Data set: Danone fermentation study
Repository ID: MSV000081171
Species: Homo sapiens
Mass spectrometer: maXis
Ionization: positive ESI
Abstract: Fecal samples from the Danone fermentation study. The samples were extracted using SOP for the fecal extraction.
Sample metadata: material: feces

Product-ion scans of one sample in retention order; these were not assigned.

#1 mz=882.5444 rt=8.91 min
strong (>30%): 880.5688 882.5452
medium (5-30%): 880.0667
weak (<5%): 89.0586 133.0858 149.0957 177.1111 557.4169 749.3956 878.5931

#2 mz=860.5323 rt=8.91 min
strong (>30%): 860.5320
medium (5-30%): 858.0549 858.5568
weak (<5%): 89.0582 133.0848 144.0785 149.0950 150.0987 177.1111 249.1127 293.1373 513.3923 514.3961 557.4197 595.3289 727.3844 727.8865 849.5439

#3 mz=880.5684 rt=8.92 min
strong (>30%): 149.0957 880.5692
medium (5-30%): 89.0581 133.0853 144.0761 166.0887 177.1116 188.1023 249.1111 293.1367 513.3927 557.4185 558.4279 749.3967 749.8991 877.5897 878.0957 878.5947

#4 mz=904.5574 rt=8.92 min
strong (>30%): 904.5581
medium (5-30%): 902.0801 902.5822
weak (<5%): 89.0588 133.0840 149.0951 166.0892 177.1120 249.1124 513.3944 514.3948 557.4210 558.4228 567.3013 771.4069 771.9026 860.5308 901.6269

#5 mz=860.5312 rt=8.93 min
strong (>30%): 858.0547 858.5552 860.5326
weak (<5%): 89.0589 133.0841 149.0950 166.0898 177.1118 293.1383 513.3950 557.4205 727.3795 727.8823 849.5409 850.0420 856.5825

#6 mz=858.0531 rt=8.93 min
strong (>30%): 858.0546
medium (5-30%): 89.0585 133.0854 144.0757 149.0958 166.0890 177.1121 249.1118 293.1383 513.3910 557.4241 558.4245 727.3799 727.8840 854.6358 855.5752 856.0815
weak (<5%): 188.1023

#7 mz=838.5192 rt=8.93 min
strong (>30%): 838.5186
medium (5-30%): 149.0953 836.0410 836.5431
weak (<5%): 89.0587 117.0899 133.0851 144.0770 166.0900 175.1320 177.1107 249.1120 293.1360 513.3928 557.4196 558.4265 705.3715 705.8729

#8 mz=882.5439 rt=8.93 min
strong (>30%): 882.5450
medium (5-30%): 149.0952 880.0671 880.5696
weak (<5%): 89.0583 101.0701 133.0846 144.0753 166.0894 188.1031 293.1422 513.3897 557.4200 558.4220 749.3882 749.8991 872.0555 878.5950

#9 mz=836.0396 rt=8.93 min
strong (>30%): 836.0409
medium (5-30%): 89.0584 117.0899 133.0856 149.0950 175.1326 177.1113 215.1441 244.1647 249.1122 273.1865 447.2932 513.3932 557.4212 705.3705 737.5013 833.5601 834.0663

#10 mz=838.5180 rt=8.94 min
strong (>30%): 838.5178
medium (5-30%): 836.0397 836.5419
weak (<5%): 89.0584 133.0849 144.0760 149.0956 177.1120 513.3945 557.4193 705.3690 705.8672 827.5322 828.0286 834.5701

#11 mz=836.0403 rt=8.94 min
strong (>30%): 836.0413
medium (5-30%): 89.0584 117.0902 133.0852 144.0770 149.0950 175.1327 177.1116 215.1436 273.1877 302.2072 513.3923 557.4179 621.4223 705.3698 705.8710 833.5656 834.0652

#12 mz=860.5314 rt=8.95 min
strong (>30%): 860.5306
medium (5-30%): 149.0954 858.0540 858.5549
weak (<5%): 89.0579 133.0852 144.0760 166.0888 177.1117 188.1032 293.1378 513.3905 557.4185 595.3283 727.3874 727.8817 849.5405 850.0372

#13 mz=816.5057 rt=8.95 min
strong (>30%): 816.5042
medium (5-30%): 814.0265 814.5281
weak (<5%): 89.0581 133.0851 149.0956 166.0892 177.1104 221.1387 249.1120 293.1384 513.3939 557.4197 634.5781 652.5884 653.5884 683.3571 806.0139

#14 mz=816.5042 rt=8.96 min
strong (>30%): 814.5289 816.5045
medium (5-30%): 814.0258
weak (<5%): 89.0581 133.0843 144.0758 149.0943 177.1118 513.3938 557.4195 652.5854 683.3572 805.5121 806.0151

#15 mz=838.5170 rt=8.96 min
strong (>30%): 838.5171
medium (5-30%): 836.0411 836.5430
weak (<5%): 117.0890 133.0854 144.0775 149.0953 166.0891 177.1123 389.2484 447.2922 505.3358 513.3944 557.4204 563.3753 621.4171 679.4597 705.3677

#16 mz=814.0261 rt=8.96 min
strong (>30%): 814.0266
medium (5-30%): 89.0587 133.0848 144.0767 149.0951 166.0889 177.1106 249.1131 293.1368 513.3938 557.4176 558.4233 652.5868 683.3568 806.0150 811.5509 812.0507
weak (<5%): 99.0431

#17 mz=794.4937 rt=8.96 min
strong (>30%): 794.4911
medium (5-30%): 792.0143 792.5152
weak (<5%): 89.0582 99.0426 133.0856 144.0767 149.0959 166.0893 177.1117 221.1371 249.1115 293.1378 513.3947 557.4211 558.4212 783.4996 784.0005

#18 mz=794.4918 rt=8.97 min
strong (>30%): 792.0137 792.5150 794.4913
weak (<5%): 89.0588 133.0847 144.0762 149.0955 177.1108 513.3931 557.4191 783.4977 784.0029

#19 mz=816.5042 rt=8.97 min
strong (>30%): 816.5051
medium (5-30%): 814.0267 814.5291
weak (<5%): 89.0580 117.0899 133.0856 144.0770 149.0949 166.0904 177.1135 249.1125 293.1396 513.3916 557.4185 558.4245 652.5892 683.3489 805.5092

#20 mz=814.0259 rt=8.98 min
strong (>30%): 814.0257
medium (5-30%): 89.0581 133.0854 144.0766 149.0948 177.1119 249.1099 293.1382 513.3915 551.3067 557.4174 652.5836 653.5884 683.3577 805.5106 806.0138 811.5479 812.0536

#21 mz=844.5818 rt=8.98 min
strong (>30%): 844.5826
medium (5-30%): 842.1056 842.6095
weak (<5%): 117.0897 175.1322 186.1243 233.1743 273.1861 302.2073 389.2512 447.2954 505.3340 563.3760 621.4185 679.4583 680.4649 737.5043 795.5373

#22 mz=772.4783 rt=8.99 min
strong (>30%): 770.0005 772.4781
medium (5-30%): 770.5020
weak (<5%): 89.0584 133.0846 144.0768 149.0953 177.1115 293.1377 513.3948 557.4203 761.4890 761.9902

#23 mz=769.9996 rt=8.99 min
strong (>30%): 770.0009
medium (5-30%): 89.0584 133.0853 144.0759 149.0950 166.0887 177.1106 249.1112 293.1371 513.3926 557.4210 558.4234 761.4880 761.9854 767.5255 768.0217
weak (<5%): 188.1027 514.3959

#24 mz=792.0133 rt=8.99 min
strong (>30%): 792.0142
medium (5-30%): 89.0573 133.0855 144.0776 149.0948 166.0901 177.1132 221.1361 249.1116 293.1386 513.3950 557.4182 558.4269 661.3419 783.4987 784.0004 789.5364 790.0366

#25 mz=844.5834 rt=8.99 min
strong (>30%): 844.5836
medium (5-30%): 842.1069 842.6052
weak (<5%): 117.0886 175.1324 186.1235 215.1426 244.1633 389.2539 447.2927 505.3337 563.3782 621.4177 679.4625 680.4648 737.5028 795.5482 841.5934

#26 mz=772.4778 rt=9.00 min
strong (>30%): 770.0002 772.4783
medium (5-30%): 770.5024
weak (<5%): 89.0585 133.0855 149.0950 166.0885 177.1115 293.1376 513.3919 557.4200 761.4858 761.9902

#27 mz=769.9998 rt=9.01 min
strong (>30%): 770.0015
medium (5-30%): 89.0583 133.0850 144.0766 149.0951 166.0899 177.1114 221.1382 249.1126 293.1357 513.3934 557.4196 639.3318 761.9866 767.5225 768.0272
weak (<5%): 247.0974 761.4832

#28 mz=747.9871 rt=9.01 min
strong (>30%): 747.9879
medium (5-30%): 89.0578 133.0849 144.0768 149.0952 166.0895 177.1113 249.1099 293.1391 513.3914 524.2797 557.4194 739.4789 739.9788 744.8464 745.1832 745.5101 746.0104

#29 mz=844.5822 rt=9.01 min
strong (>30%): 844.5828
medium (5-30%): 842.1044 842.6050
weak (<5%): 117.0902 175.1316 273.1867 389.2505 447.2944 505.3364 563.3751 621.4161 622.4227 679.4603 680.4669 737.5054 795.5439 841.0984 841.5908

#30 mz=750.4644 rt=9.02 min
strong (>30%): 747.9869 750.4653
medium (5-30%): 748.4882
weak (<5%): 133.0853 144.0757 149.0956 177.1113 293.1380 513.3910 524.2816 557.4227 739.4751 739.9753 740.4808

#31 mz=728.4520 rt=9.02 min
strong (>30%): 728.4521
medium (5-30%): 149.0948 725.9756 726.4769
weak (<5%): 89.0586 133.0847 144.0768 166.0892 177.1104 221.1380 249.1117 293.1388 502.2693 513.3947 514.3936 557.4211 717.4623 717.9611

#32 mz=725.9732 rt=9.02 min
strong (>30%): 725.9740
medium (5-30%): 89.0580 133.0853 144.0766 149.0958 166.0908 177.1122 221.1396 249.1125 293.1381 502.2710 513.3941 514.3952 557.4230 717.4617 717.9626 723.4952 723.9974

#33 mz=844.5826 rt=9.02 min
strong (>30%): 844.5833
medium (5-30%): 842.1071 842.6069
weak (<5%): 99.0788 117.0896 175.1323 244.1661 273.1864 389.2507 447.2955 505.3339 563.3761 621.4188 679.4630 737.5032 795.5425 841.0966 841.5934

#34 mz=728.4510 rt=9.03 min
strong (>30%): 728.4519
medium (5-30%): 725.9739 726.4757
weak (<5%): 89.0588 133.0846 144.0759 149.0944 166.0901 177.1106 249.1103 293.1384 502.2705 513.3958 514.4008 557.4194 717.4618 717.9665 718.4653

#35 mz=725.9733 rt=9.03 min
strong (>30%): 149.0950 725.9739
medium (5-30%): 89.0580 99.0428 133.0851 144.0753 166.0901 177.1122 249.1123 293.1373 513.3932 557.4197 558.4216 717.4637 717.9613 718.4586 723.4957 723.9985

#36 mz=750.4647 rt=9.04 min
strong (>30%): 750.4642
medium (5-30%): 149.0950 747.9860 748.4897
weak (<5%): 89.0584 133.0850 144.0768 166.0898 177.1100 188.1022 249.1068 293.1372 513.3923 524.2844 557.4170 558.4213 739.4781 739.9799

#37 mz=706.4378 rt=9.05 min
strong (>30%): 706.4385
medium (5-30%): 703.9603 704.4619
weak (<5%): 89.0581 133.0852 149.0950 166.0879 177.1107 232.1300 249.1113 293.1370 365.1357 480.2599 513.3909 557.4197 695.4467 695.9499 696.4509

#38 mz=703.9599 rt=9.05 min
strong (>30%): 149.0954 703.9601
medium (5-30%): 89.0590 133.0853 144.0747 177.1114 249.1091 293.1377 365.1357 480.2561 513.3923 514.3934 557.4196 695.4473 695.9466 701.3888 701.4802 701.9885

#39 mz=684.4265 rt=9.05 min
strong (>30%): 684.4252
medium (5-30%): 149.0952 681.9485 682.4484
weak (<5%): 89.0588 133.0842 166.0918 177.1102 221.1391 249.1120 293.1355 513.3923 514.3918 557.4198 657.3728 673.4371 673.9387 674.4390

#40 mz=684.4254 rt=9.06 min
strong (>30%): 684.4255
medium (5-30%): 681.9487 682.4501
weak (<5%): 89.0582 133.0851 149.0955 166.0880 177.1115 249.1121 254.1395 293.1378 458.2431 513.3970 514.3950 557.4160 673.4345 673.9384 674.4415

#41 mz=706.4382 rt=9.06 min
strong (>30%): 706.4390
medium (5-30%): 149.0955 365.1346 703.9603 704.4613
weak (<5%): 89.0585 133.0847 144.0770 177.1117 249.1093 293.1365 366.1368 513.3936 514.3991 557.4165 695.4471 695.9517 699.3741

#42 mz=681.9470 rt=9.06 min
strong (>30%): 149.0952 365.1357 681.9488
medium (5-30%): 89.0577 133.0850 144.0763 177.1111 249.1120 293.1378 337.1039 366.1390 458.2424 513.3921 557.4185 673.4329 673.9308 679.4710 679.9768

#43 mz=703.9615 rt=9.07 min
strong (>30%): 149.0950 365.1350 703.9595
medium (5-30%): 89.0576 133.0828 144.0765 166.0919 177.1128 249.1107 342.1966 513.3973 557.4133 657.3622 695.4433 695.9520 701.3981 701.4866 701.9824

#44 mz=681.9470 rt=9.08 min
strong (>30%): 337.1031 365.1358 681.9480
medium (5-30%): 99.0422 133.0852 144.0763 149.0954 177.1129 221.1396 249.1118 293.1378 338.1036 366.1348 458.2440 513.3949 673.4261 673.9355 679.4823

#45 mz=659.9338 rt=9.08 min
strong (>30%): 133.0848 149.0951 282.2782 513.3937 659.9325
medium (5-30%): 89.0570 177.1103 249.1133 276.1598 293.1378 436.2329 557.4132 638.6097 651.4215 651.9246 655.3502 656.6108 657.4665

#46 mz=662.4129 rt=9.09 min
strong (>30%): 662.4118
medium (5-30%): 659.9337 660.4363
weak (<5%): 101.0681 133.0875 144.0772 149.0953 232.1252 249.1121 254.1413 293.1367 436.7338 513.3959 514.3986 518.2684 557.4230 651.4204 651.9330

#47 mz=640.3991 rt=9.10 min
strong (>30%): 640.3992
medium (5-30%): 149.0952 637.9229 638.4265
weak (<5%): 89.0566 133.0849 144.0744 232.1329 249.1091 276.1551 293.1380 325.1999 337.1072 423.2232 513.3854 514.3991 629.4114 629.9038

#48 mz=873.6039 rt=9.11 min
strong (>30%): 873.6031
medium (5-30%): 871.1254 871.6292
weak (<5%): 87.0412 99.0810 115.0735 117.0896 175.1326 244.1666 389.2480 447.2924 505.3400 563.3722 621.4146 679.4617 737.5066 863.1202 870.1285

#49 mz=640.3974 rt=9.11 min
strong (>30%): 640.3998
medium (5-30%): 325.1968 326.2019 337.1066 629.9108 637.9185
weak (<5%): 87.0416 149.0958 166.0874 249.1154 254.1425 331.1757 496.2615 513.3868 637.5373 638.4253 638.5419 638.5841

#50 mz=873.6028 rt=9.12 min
strong (>30%): 873.6032
medium (5-30%): 871.1257 871.6297
weak (<5%): 99.0795 117.0891 233.1753 273.1874 389.2498 447.2985 505.3349 563.3683 621.4146 679.4634 737.5018 795.5432 863.1151 870.1268 870.6302

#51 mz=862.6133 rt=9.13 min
strong (>30%): 115.0750 117.0897 175.1325 215.1444 233.1748 244.1658 273.1865 302.2079 331.2255 447.2925 505.3357
medium (5-30%): 99.0788 101.0954 186.1231 563.3744 621.4194 679.4640 737.5011

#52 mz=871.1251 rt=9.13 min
strong (>30%): 871.1282
medium (5-30%): 99.0795 117.0909 175.1314 233.1761 302.2063 389.2497 447.2958 505.3339 563.3781 564.3795 621.4166 622.4227 679.4579 737.5003 795.5435 868.6329 869.1508

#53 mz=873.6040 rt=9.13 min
strong (>30%): 873.6039
medium (5-30%): 871.1259 871.6269
weak (<5%): 117.0911 175.1331 215.1466 244.1652 389.2490 447.2937 505.3340 563.3759 621.4183 679.4620 737.5032 795.5499 853.5863 870.1204 870.6163

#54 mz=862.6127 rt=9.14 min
strong (>30%): 99.0798 117.0900 175.1320 186.1239 215.1439 233.1734 244.1651 273.1857 302.2094 389.2555 447.2922 505.3336 563.3752 621.4158 679.4575
medium (5-30%): 101.0950 737.5018 795.5453

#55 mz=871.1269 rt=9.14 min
strong (>30%): 563.3751 871.1279
medium (5-30%): 117.0906 157.1218 175.1304 233.1743 389.2513 447.2953 505.3340 621.4161 679.4576 737.5007 738.5043 795.5433 796.5454 853.5831 868.6462 869.1541

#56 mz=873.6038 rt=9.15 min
strong (>30%): 873.6038
medium (5-30%): 871.1263 871.6293
weak (<5%): 117.0897 175.1311 273.1873 389.2539 447.2912 505.3342 563.3755 621.4197 679.4623 737.5031 795.5425 796.5435 853.5861 870.1287 870.6192

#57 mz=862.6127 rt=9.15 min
strong (>30%): 115.0740 117.0895 157.1201 175.1335 186.1223 215.1434 233.1755 244.1665 273.1866 302.2073 389.2527 447.2935 505.3342 563.3773 621.4155 679.4576 737.4999 859.0829

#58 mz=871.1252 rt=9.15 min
strong (>30%): 871.1269
medium (5-30%): 117.0893 175.1343 233.1747 331.2098 389.2494 447.2938 505.3357 563.3754 621.4203 622.4238 679.4575 737.5033 795.5426 853.5897 863.1229 868.6474 869.1538

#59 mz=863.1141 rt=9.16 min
strong (>30%): 99.0793 101.0946 115.0740 117.0898 157.1207 175.1318 186.1232 215.1453 233.1739 244.1654 273.1867 302.2085 331.2276 389.2542 447.2938 563.3752 621.4192 679.4604

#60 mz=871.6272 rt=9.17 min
strong (>30%): 871.6304
medium (5-30%): 117.0900 175.1319 331.2075 389.2512 447.2941 505.3354 563.3762 621.4164 622.4213 679.4611 680.4665 737.4968 738.5045 795.5395 853.5856 869.1493 870.1218

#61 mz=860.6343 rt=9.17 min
strong (>30%): 99.0789 117.0894 175.1316 186.1235 215.1449 233.1737 244.1664 273.1863 302.2070 389.2548 447.2945 505.3332 563.3734 621.4167 679.4608 737.4991 858.5806 859.0814

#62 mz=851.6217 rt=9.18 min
strong (>30%): 99.0793 101.0951 108.0848 115.0743 117.0895 175.1328 204.1536 233.1755 262.1953 291.2159
medium (5-30%): 87.0424 137.1060 157.1219 159.1363 166.1270 320.2372 349.2579 657.4818

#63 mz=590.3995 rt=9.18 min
strong (>30%): 587.5478 590.4019
medium (5-30%): 117.0898 186.1243 588.5513
weak (<5%): 81.0306 175.1319 215.1449 247.8264 305.1679 305.8720 310.3127 380.2379 389.2543 438.2929 505.3380 587.4314 588.3908

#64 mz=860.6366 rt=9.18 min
strong (>30%): 117.0899 157.1210 175.1324 215.1447 233.1757 244.1656 273.1865 302.2094 389.2579 447.2947 505.3344 563.3756 621.4182 679.4591 737.5006 795.5463 858.5817 859.0835

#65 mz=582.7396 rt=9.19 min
strong (>30%): 81.0293 117.0899 157.1059 186.1214 215.1422 244.1667 247.8290 248.1668 267.1762 273.1861 331.2192 331.7289 380.2558 389.2498 409.2673 409.7689 447.2934 505.3416

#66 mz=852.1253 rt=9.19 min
strong (>30%): 99.0788 101.0947 108.0845 115.0746 117.0896 175.1322 204.1554 233.1743 262.1955 291.2161
medium (5-30%): 87.0429 137.1046 157.1221 159.1362 166.1292 320.2394 349.2589 425.3091

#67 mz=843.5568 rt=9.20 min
strong (>30%): 841.0801 841.5808 843.5587
medium (5-30%): 87.0431 175.1327 203.1249 820.5493 821.0573
weak (<5%): 81.0301 99.0784 117.0905 200.1224 229.1400 258.1590 316.2096 475.2854 839.5684 839.6066

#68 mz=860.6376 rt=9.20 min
strong (>30%): 101.0955 117.0893 175.1318 186.1244 215.1448 233.1737 244.1650 273.1871 302.2064 389.2538 447.2957 505.3354 563.3761 621.4172 679.4589 737.5035 858.5831 859.0818

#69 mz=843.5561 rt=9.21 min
strong (>30%): 841.5836 843.5563
medium (5-30%): 87.0423 820.5515 821.0586 841.0776 841.9131
weak (<5%): 99.0792 117.0880 203.1299 229.1386 258.1700 287.1870 316.2069 791.5319 821.5557 839.6050 841.2441

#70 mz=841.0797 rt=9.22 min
strong (>30%): 87.0424 820.5552 841.0801
medium (5-30%): 81.0307 99.0796 117.0893 175.1346 200.1216 203.1262 229.1393 447.2949 475.2836 821.0518 821.5551 837.0692 837.6049 838.5978 839.1154

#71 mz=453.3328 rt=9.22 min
strong (>30%): 187.0362 453.3342
medium (5-30%): 188.0399
weak (<5%): 205.0467

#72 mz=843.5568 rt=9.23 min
strong (>30%): 841.0809 841.5805 843.5589
medium (5-30%): 81.0288 87.0427 203.1257 287.1827 820.5620 821.0458
weak (<5%): 117.0910 157.1192 175.1339 475.2817 821.5588 839.5983 840.5970 840.8991 841.2291

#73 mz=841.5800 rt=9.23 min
strong (>30%): 87.0426 820.5552 841.5813
medium (5-30%): 81.0313 101.0945 117.0890 145.0838 233.1760 258.1654 261.1689 417.2418 792.0405 821.0604 821.5529 837.5869 838.6022 839.1064 839.5960

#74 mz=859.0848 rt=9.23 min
strong (>30%): 117.0895 175.1319 215.1457 244.1665 273.1859 389.2529 447.2919 505.3377 563.3721 621.4216 679.4579 737.5042 859.0831
medium (5-30%): 101.0935 233.1720 302.2099 795.5424 856.6073
